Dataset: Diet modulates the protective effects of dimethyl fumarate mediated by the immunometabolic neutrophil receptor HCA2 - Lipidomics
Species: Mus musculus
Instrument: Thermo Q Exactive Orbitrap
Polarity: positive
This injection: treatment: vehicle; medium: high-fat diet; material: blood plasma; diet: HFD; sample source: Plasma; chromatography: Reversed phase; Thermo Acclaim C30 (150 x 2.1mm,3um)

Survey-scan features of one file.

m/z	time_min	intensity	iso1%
367.336	18.53	2.7e5	26
687.569	18.56	1.0e6	48
822.731	18.56	4.5e5	63
802.693	18.56	3.6e5	58
807.648	18.56	3.5e5	58
709.554	18.56	3.2e5	49
848.745	18.56	2.4e5	55
890.725	18.59	3.8e6	61
895.679	18.59	3.6e6	60
911.653	18.59	5.6e5	64
988.819	18.62	3.8e5	58
971.711	18.62	2.5e5	72
966.757	18.62	2.4e5	64
743.616	18.68	6.3e6	52
738.661	18.68	5.7e6	52
712.645	18.68	2.0e6	51
521.456	18.68	1.5e6	39
495.441	18.68	6.3e5	30
439.378	18.68	4.7e5	28
759.589	18.68	4.4e5	-
840.708	18.70	9.4e6	58
845.663	18.70	8.7e6	59
717.600	18.70	2.6e6	48
861.636	18.70	1.0e6	56
685.553	18.70	9.8e5	47
1142.368	18.70	8.9e5	106
1276.353	18.70	5.2e5	124
823.682	18.70	2.8e5	52
733.576	18.70	2.0e5	-
897.751	18.74	1.4e6	57
923.765	18.74	1.3e6	65
871.737	18.74	4.2e5	57
919.809	18.74	3.4e5	-
701.606	18.74	2.9e5	36
1016.805	18.77	2.5e5	74
824.745	18.77	2.2e5	-
884.734	18.80	8.8e5	59
889.689	18.80	8.5e5	48
863.673	18.80	8.1e5	53
968.737	18.80	2.0e5	51
465.393	18.80	1.9e5	-
636.664	18.83	1.4e6	54
547.471	18.83	1.2e6	41
1516.273	18.83	4.9e5	104
806.695	18.83	1.9e5	51
811.621	18.85	2.0e6	53
785.606	18.85	1.3e6	-
1542.288	18.85	1.1e6	94
467.409	18.85	8.2e5	35
658.646	18.85	6.3e5	52
633.579	18.85	5.7e5	47
832.712	18.85	3.7e5	69
659.594	18.85	3.7e5	-
1618.321	18.85	1.9e5	88
937.669	18.85	1.9e5	78
702.863	18.85	1.9e5	-
947.708	18.90	5.7e6	68
601.517	18.90	2.5e6	41
997.723	18.90	1.6e6	70
921.693	18.90	1.5e6	64
491.408	18.90	1.4e6	34
575.502	18.90	1.3e6	40
493.424	18.90	1.2e6	37
963.682	18.90	7.1e5	62
773.665	18.90	4.4e5	-
887.651	18.90	4.1e5	69
1644.332	18.90	2.7e5	-
967.732	18.90	2.6e5	-
904.737	18.90	2.5e5	-
1695.351	18.90	2.5e5	-
1721.371	18.90	2.1e5	-
430.913	18.90	2.1e5	-
942.754	18.93	7.5e6	69
871.677	18.93	4.3e6	56
992.768	18.93	2.2e6	72
916.738	18.93	2.1e6	64
1568.302	18.93	1.9e6	106
663.569	18.93	4.5e5	-
759.571	18.93	4.3e5	-
1156.887	18.93	2.4e5	61
709.551	18.93	2.3e5	-
866.721	18.97	8.2e6	68
1594.318	18.97	2.5e6	115
857.732	18.97	2.4e6	-
845.740	18.97	2.4e6	27
916.794	18.97	2.2e6	54
1615.380	18.97	2.1e6	130
889.649	18.97	1.7e6	58
890.779	18.97	1.6e6	58
1025.622	18.97	9.6e5	64
1670.349	18.97	9.2e5	101
896.738	18.97	8.4e5	-
1636.305	18.97	8.1e5	-
1093.610	18.97	7.6e5	63
1161.596	18.97	5.3e5	-
963.783	18.97	4.7e5	-
1638.311	18.97	4.7e5	-
957.636	18.97	4.7e5	-
830.721	18.97	4.6e5	59
906.640	18.97	4.4e5	66
